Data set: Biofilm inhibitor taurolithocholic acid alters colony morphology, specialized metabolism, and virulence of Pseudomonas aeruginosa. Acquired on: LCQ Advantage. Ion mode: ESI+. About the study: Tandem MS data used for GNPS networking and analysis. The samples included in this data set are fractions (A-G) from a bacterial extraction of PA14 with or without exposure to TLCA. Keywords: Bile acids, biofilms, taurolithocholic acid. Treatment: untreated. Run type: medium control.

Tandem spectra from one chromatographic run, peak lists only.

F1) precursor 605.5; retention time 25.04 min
peak_mz, I(rel)
605.6, 52
595.9, 145
595.0, 1000
549.3, 599
493.1, 858
482.9, 187
478.2, 76
464.3, 87
463.4, 56
437.0, 53
425.6, 637
410.0, 47
380.7, 42
370.6, 80
369.5, 143
362.8, 95
324.3, 45
313.9, 93
278.9, 87
250.6, 58

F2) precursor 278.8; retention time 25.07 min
peak_mz, I(rel)
279.1, 195
262.9, 44
260.8, 162
245.9, 156
232.6, 83
228.8, 162
218.7, 96
204.6, 110
166.6, 1000
163.0, 75
160.8, 86
148.8, 153

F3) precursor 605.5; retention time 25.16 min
peak_mz, I(rel)
596.0, 114
595.1, 1000
549.3, 632
514.1, 69
493.1, 712
483.0, 128
462.8, 44
440.0, 83
436.9, 47
426.3, 51
425.5, 280
418.2, 58
409.9, 55
385.3, 46
382.7, 40
362.0, 62
313.7, 77
306.1, 71

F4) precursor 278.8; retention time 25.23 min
peak_mz, I(rel)
262.0, 83
260.9, 129
245.7, 76
238.6, 188
235.8, 71
233.8, 95
204.8, 70
166.7, 1000
149.0, 337
118.2, 90

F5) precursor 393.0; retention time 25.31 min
peak_mz, I(rel)
280.7, 112
279.8, 1000
278.7, 403
261.5, 198
260.7, 83
167.8, 225
166.8, 587
151.1, 95
150.0, 621
149.0, 998
113.2, 51

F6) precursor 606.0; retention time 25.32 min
peak_mz, I(rel)
596.0, 139
595.1, 1000
576.0, 50
549.3, 650
513.5, 45
494.2, 65
493.3, 757
483.9, 41
483.0, 106
463.9, 42
441.6, 47
437.2, 65
426.4, 79
425.6, 341
418.1, 71
415.9, 44
410.1, 60
385.3, 57
381.1, 44
369.7, 171
368.8, 49
362.6, 131
315.0, 64
313.8, 91
250.4, 91

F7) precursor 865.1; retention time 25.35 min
peak_mz, I(rel)
707.2, 121
506.8, 312
506.1, 868
505.0, 240
503.8, 40
502.3, 88
492.6, 191
491.9, 489
490.5, 386
488.9, 61
488.2, 44
481.5, 101
475.1, 1000
474.5, 378
394.1, 126
380.0, 115
366.6, 172
365.8, 208
362.9, 63
352.4, 377
351.3, 169
348.6, 190
334.5, 342
316.9, 88
290.8, 108

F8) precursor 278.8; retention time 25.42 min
peak_mz, I(rel)
279.2, 238
268.0, 316
244.9, 56
214.0, 72
204.6, 50
202.7, 136
175.1, 102
166.7, 1000
165.7, 310
148.9, 489

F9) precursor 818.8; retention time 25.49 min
peak_mz, I(rel)
801.1, 133
799.9, 205
782.2, 1000
772.0, 50
769.2, 464
762.6, 283
759.0, 243
756.0, 194
747.8, 196
746.4, 69
731.2, 621
701.2, 264
689.0, 199
683.6, 223
671.1, 697
623.1, 485
562.2, 333
506.1, 141
493.0, 251
479.9, 537
427.4, 325
241.2, 149

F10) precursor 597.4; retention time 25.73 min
peak_mz, I(rel)
595.8, 77
580.2, 122
578.9, 1000
553.7, 94
541.2, 109
509.4, 97
498.2, 384
485.3, 105
483.9, 67
481.4, 213
480.7, 162
466.8, 586
465.9, 99
463.0, 89
458.5, 90
448.8, 101
447.1, 71
409.9, 83
398.0, 158
386.6, 117
373.7, 227
372.1, 337
362.0, 696
361.0, 482
356.7, 132
354.9, 105
354.2, 600
352.4, 101
346.1, 122
305.9, 139
298.3, 270
278.9, 121
264.7, 94
242.6, 145
186.5, 207
177.8, 399

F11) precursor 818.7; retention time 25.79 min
peak_mz, I(rel)
818.5, 243
816.9, 812
799.9, 229
785.9, 130
781.1, 464
772.9, 668
772.2, 156
670.2, 518
661.5, 144
644.2, 255
635.1, 585
559.0, 423
548.5, 80
526.2, 46
506.2, 1000
491.2, 94
475.9, 522
439.1, 352
438.1, 219
414.2, 390

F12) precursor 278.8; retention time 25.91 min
peak_mz, I(rel)
260.4, 96
220.6, 63
213.8, 93
180.6, 128
166.6, 1000
162.8, 161
149.0, 859
131.9, 171

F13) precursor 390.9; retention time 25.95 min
peak_mz, I(rel)
278.7, 571
260.4, 114
166.8, 536
149.0, 1000

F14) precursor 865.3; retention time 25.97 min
peak_mz, I(rel)
506.7, 263
506.0, 1000
504.8, 135
492.1, 319
491.0, 169
489.9, 60
485.8, 60
475.0, 970
380.7, 42
380.0, 85
366.5, 95
365.8, 44
362.6, 95
352.0, 135
348.6, 147
334.7, 256
333.8, 49
308.5, 47

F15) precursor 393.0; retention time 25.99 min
peak_mz, I(rel)
280.6, 82
279.8, 979
278.8, 440
277.7, 49
261.6, 126
260.6, 158
168.9, 59
167.8, 277
166.7, 646
163.0, 41
151.0, 136
150.0, 726
149.0, 1000

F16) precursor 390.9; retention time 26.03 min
peak_mz, I(rel)
278.7, 650
260.4, 139
166.7, 608
163.0, 58
149.0, 1000

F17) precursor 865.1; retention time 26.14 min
peak_mz, I(rel)
863.5, 90
701.2, 48
589.0, 44
506.9, 161
506.1, 1000
505.2, 155
492.1, 361
490.9, 262
489.7, 96
488.6, 112
474.9, 602
366.4, 121
365.2, 56
362.7, 56
352.3, 230
348.6, 44
334.5, 156
317.1, 41

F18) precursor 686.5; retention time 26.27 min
peak_mz, I(rel)
686.2, 708
605.6, 479
604.4, 343
601.2, 76
574.9, 272
573.5, 52
572.3, 124
489.6, 151
460.7, 392
445.8, 794
434.4, 95
430.9, 484
429.7, 236
365.7, 166
360.7, 175
358.7, 581
354.9, 354
353.4, 1000
351.7, 442
342.5, 386
308.6, 127
286.7, 405
284.6, 92

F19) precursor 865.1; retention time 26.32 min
peak_mz, I(rel)
796.7, 43
707.2, 97
669.2, 45
506.4, 709
505.4, 358
504.3, 70
492.3, 375
491.1, 218
489.7, 98
486.9, 56
475.0, 1000
394.6, 57
365.9, 141
364.1, 48
362.9, 57
352.4, 244
348.7, 177
347.7, 104
334.5, 258
308.2, 79

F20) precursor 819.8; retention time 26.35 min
peak_mz, I(rel)
796.3, 119
783.2, 42
775.2, 132
731.2, 322
656.1, 62
623.9, 1000
529.0, 51
509.8, 66
483.9, 83
409.8, 126
406.2, 70
393.6, 124
354.9, 82
317.8, 238

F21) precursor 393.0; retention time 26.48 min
peak_mz, I(rel)
279.7, 852
278.7, 291
261.5, 210
260.4, 127
259.3, 79
180.6, 43
167.7, 330
166.8, 764
150.0, 642
149.0, 1000

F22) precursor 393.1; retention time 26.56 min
peak_mz, I(rel)
280.8, 111
279.7, 515
278.7, 298
261.5, 202
260.3, 83
167.8, 255
166.8, 437
163.1, 60
151.0, 71
150.1, 419
149.0, 1000
112.6, 51

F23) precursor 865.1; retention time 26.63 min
peak_mz, I(rel)
846.1, 59
740.9, 64
612.7, 43
507.2, 93
506.1, 1000
505.0, 87
502.5, 68
492.6, 49
492.0, 245
491.3, 143
490.0, 48
474.9, 593
394.4, 70
380.2, 66
365.6, 54
352.5, 115
348.6, 75
334.8, 98

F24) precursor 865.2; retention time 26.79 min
peak_mz, I(rel)
752.1, 41
723.9, 110
720.2, 44
707.2, 54
549.4, 68
512.2, 46
506.5, 666
505.9, 361
504.2, 72
503.5, 54
496.1, 105
492.3, 361
491.5, 170
490.6, 307
489.5, 153
484.6, 64
475.7, 40
475.0, 1000
411.7, 48
383.7, 51
380.2, 167
366.3, 103
352.5, 213
348.5, 43
334.5, 388
322.7, 109
316.8, 144

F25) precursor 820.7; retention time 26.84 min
peak_mz, I(rel)
821.0, 1000
802.0, 246
800.8, 45
788.3, 337
731.0, 195
545.8, 599
448.0, 472
441.3, 640
419.2, 118
334.8, 263

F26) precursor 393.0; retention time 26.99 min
peak_mz, I(rel)
279.7, 541
278.7, 239
261.4, 142
260.4, 72
167.8, 414
166.8, 492
166.1, 61
150.9, 65
150.0, 393
149.0, 1000
112.5, 50

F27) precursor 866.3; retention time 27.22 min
peak_mz, I(rel)
507.7, 95
506.4, 1000
505.3, 157
504.2, 43
493.4, 80
492.3, 368
491.6, 60
490.9, 190
490.0, 70
489.1, 49
476.0, 105
475.0, 683
394.5, 54
380.6, 85
366.2, 95
362.7, 97
352.2, 129
348.8, 65
334.7, 173
316.9, 82

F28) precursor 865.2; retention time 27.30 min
peak_mz, I(rel)
506.4, 1000
505.6, 471
503.5, 63
493.7, 50
492.4, 333
491.6, 314
490.7, 50
489.3, 153
487.5, 69
486.7, 128
479.6, 73
475.0, 988
380.2, 156
366.4, 125
365.5, 77
362.8, 77
352.3, 247
334.7, 182
333.9, 80
316.9, 49

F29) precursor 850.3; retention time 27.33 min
peak_mz, I(rel)
840.0, 42
816.8, 77
803.1, 147
728.1, 82
708.3, 68
694.2, 68
622.3, 80
490.6, 896
489.8, 231
487.8, 70
477.1, 254
476.3, 1000
474.3, 78
459.0, 247
445.0, 57
378.8, 213
366.0, 84
364.3, 61
347.0, 57
295.2, 157

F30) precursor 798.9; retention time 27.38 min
peak_mz, I(rel)
749.4, 55
671.6, 193
661.1, 416
601.6, 1000
244.0, 147

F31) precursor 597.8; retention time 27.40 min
peak_mz, I(rel)
597.8, 142
595.6, 427
594.8, 294
580.1, 718
579.1, 798
552.7, 200
541.0, 733
498.8, 278
497.9, 289
485.7, 138
485.0, 782
482.2, 253
480.6, 374
467.7, 137
466.8, 660
463.1, 134
455.0, 189
454.0, 147
423.0, 168
417.7, 876
390.9, 191
386.5, 892
372.6, 134
371.8, 153
370.4, 141
361.7, 657
354.7, 875
353.6, 412
340.2, 154
336.7, 186
328.5, 154
324.7, 193
305.9, 1000
298.8, 192
242.6, 317
185.0, 150

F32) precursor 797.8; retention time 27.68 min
peak_mz, I(rel)
783.2, 51
759.0, 161
685.1, 1000
644.7, 225
638.8, 353
421.0, 131
396.9, 152

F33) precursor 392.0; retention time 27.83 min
peak_mz, I(rel)
278.7, 784
260.5, 193
166.7, 607
149.8, 40
149.0, 1000

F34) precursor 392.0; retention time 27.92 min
peak_mz, I(rel)
278.7, 708
260.5, 173
180.7, 47
166.7, 521
149.0, 1000

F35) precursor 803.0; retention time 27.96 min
peak_mz, I(rel)
803.3, 171
660.2, 47
631.2, 210
613.7, 203
505.3, 284
406.9, 134
386.6, 541
351.9, 1000

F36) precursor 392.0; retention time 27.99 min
peak_mz, I(rel)
278.7, 895
260.4, 211
180.8, 46
166.7, 558
163.0, 46
149.0, 1000
112.8, 49

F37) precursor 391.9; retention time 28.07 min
peak_mz, I(rel)
278.7, 745
260.6, 144
166.7, 547
149.0, 1000

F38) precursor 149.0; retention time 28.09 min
peak_mz, I(rel)
149.0, 50
134.6, 180
121.1, 195
116.6, 1000

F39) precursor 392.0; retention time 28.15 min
peak_mz, I(rel)
278.8, 667
278.0, 48
260.5, 198
180.8, 49
166.7, 434
149.0, 1000
112.7, 45

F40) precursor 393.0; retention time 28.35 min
peak_mz, I(rel)
280.8, 88
279.7, 494
278.8, 333
261.7, 154
260.6, 77
167.8, 281
166.7, 672
151.1, 80
150.0, 583
149.0, 1000
